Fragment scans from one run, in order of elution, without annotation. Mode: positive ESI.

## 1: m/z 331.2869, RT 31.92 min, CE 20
m/z | 91.0549
RelativeIntensity | 100

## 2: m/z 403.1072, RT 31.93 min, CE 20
m/z | 403.0964
RelativeIntensity | 100

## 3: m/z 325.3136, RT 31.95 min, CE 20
m/z | 311.2924
RelativeIntensity | 100

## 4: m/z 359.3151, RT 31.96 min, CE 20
m/z | 163.0753
RelativeIntensity | 100

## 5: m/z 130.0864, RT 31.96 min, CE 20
m/z | 86.0965
RelativeIntensity | 100

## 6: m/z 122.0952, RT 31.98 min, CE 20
m/z | 122.0968
RelativeIntensity | 100

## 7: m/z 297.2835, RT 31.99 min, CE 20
m/z | 95.0862
RelativeIntensity | 100

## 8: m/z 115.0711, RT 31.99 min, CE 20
m/z | 70.0662 | 72.0811
RelativeIntensity | 100 | 93

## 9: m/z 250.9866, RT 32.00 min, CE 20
m/z | 196.9669 | 223.9772 | 241.9872 | 250.9891
RelativeIntensity | 66 | 100 | 90 | 48

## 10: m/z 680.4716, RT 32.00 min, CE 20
m/z | 607.3919 | 663.4547 | 664.4599 | 665.4667
RelativeIntensity | 17 | 100 | 53 | 16

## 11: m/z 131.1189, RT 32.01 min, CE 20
m/z | 86.0967
RelativeIntensity | 100

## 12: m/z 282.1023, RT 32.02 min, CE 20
m/z | 282.1021
RelativeIntensity | 100

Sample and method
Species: Homo sapiens
Mass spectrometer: Bruker Impact II QqTOF
Study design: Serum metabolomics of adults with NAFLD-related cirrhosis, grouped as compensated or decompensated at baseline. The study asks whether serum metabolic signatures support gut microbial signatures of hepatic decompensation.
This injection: method: HILIC; SeQuant ZIC-pHILIC Column; Bruker Impact II QqTOF; clinical group: compensated NAFLD-related cirrhosis; material: serum; chromatography: HILIC; SeQuant ZIC-pHILIC Column
Data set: Cirrhosis-related metabolomics study
